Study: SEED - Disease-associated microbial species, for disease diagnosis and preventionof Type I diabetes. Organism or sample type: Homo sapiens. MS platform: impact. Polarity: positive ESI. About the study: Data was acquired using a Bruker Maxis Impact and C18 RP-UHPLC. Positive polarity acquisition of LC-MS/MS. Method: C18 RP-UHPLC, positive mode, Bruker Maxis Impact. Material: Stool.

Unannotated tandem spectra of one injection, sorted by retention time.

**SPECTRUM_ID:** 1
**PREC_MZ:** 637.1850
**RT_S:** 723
# MZ|Int.
90.9770|139
158.9639|459
226.9513|1000
227.9561|43
281.2457|109
283.2635|135
284.2700|48
307.2607|49
309.2797|125
362.9236|88
634.4437|52
634.5770|112
635.5220|40
635.5752|98
637.1874|854

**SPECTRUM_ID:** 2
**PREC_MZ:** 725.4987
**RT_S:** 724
# MZ|Int.
706.1525|974
706.4866|1000
706.8220|603
707.1562|285
707.4912|85
725.4976|178

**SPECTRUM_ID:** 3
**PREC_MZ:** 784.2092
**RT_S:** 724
# MZ|Int.
226.9525|113
243.9440|41
706.1540|62
706.4869|105
706.8229|125
725.8442|40
747.2540|75
747.5048|56
769.0189|61
769.2722|77
769.5185|73
769.7667|67
780.2740|67
780.5248|100
780.7784|112
781.0247|85
781.2649|41
784.2096|1000

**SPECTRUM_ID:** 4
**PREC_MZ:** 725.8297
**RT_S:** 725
# MZ|Int.
706.1522|913
706.4866|1000
706.8209|552
707.1559|245
707.4891|110
725.8340|214

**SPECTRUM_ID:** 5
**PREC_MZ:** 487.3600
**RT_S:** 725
# MZ|Int.
80.9498|37
90.9764|107
158.9649|82
216.9235|67
226.9539|122
485.2937|33
485.3485|42
487.3617|1000

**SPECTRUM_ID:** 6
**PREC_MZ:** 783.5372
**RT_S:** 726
# MZ|Int.
226.9513|82
486.2643|80
706.1530|139
706.4890|149
706.8253|78
747.2568|76
769.2699|90
769.5115|68
769.7711|57
770.0243|54
780.0172|98
780.2751|206
780.5240|217
780.7692|101
781.0261|55
781.2774|57
781.5176|55
783.5397|1000

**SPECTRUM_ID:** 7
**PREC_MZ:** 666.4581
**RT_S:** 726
# MZ|Int.
90.9769|71
158.9645|143
226.9501|276
265.9613|43
523.4707|42
663.4658|628
663.5551|1000
664.4706|251
664.5558|443
666.4567|631

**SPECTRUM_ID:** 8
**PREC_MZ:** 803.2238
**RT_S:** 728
# MZ|Int.
158.9649|39
226.9502|135
525.3546|17
706.1564|21
706.4855|28
707.1541|17
736.5092|17
769.5160|24
783.5374|109
783.7685|49
783.8788|79
784.0249|45
784.2073|79
784.2720|34
784.5441|39
800.5570|16
801.5596|22
803.2225|1000

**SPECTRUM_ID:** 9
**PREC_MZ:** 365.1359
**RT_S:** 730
# MZ|Int.
90.9766|1000
158.9636|656
226.9505|325
365.1360|287

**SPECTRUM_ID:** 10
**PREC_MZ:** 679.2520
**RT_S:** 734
# MZ|Int.
337.1051|478
338.1086|117
365.1358|1000
366.1391|284

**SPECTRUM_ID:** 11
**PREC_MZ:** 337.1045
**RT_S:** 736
# MZ|Int.
84.9596|144
158.9283|161
176.9384|209
186.9216|110
192.9088|49
197.0118|55
204.9338|66
214.9195|158
215.0202|82
222.9434|175
232.9263|310
250.9383|396
262.9040|88
268.9473|88
277.8891|50
314.9000|53
335.1814|60
337.1048|1000

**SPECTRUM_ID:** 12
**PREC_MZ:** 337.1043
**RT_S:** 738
# MZ|Int.
84.9601|105
102.9677|105
158.9271|244
176.9393|112
179.0017|63
186.9217|112
194.9494|154
197.0114|104
204.9353|81
214.9132|82
215.0249|118
232.9296|194
250.9380|383
262.9031|68
285.0643|67
292.8763|60
335.1773|77
337.1024|1000
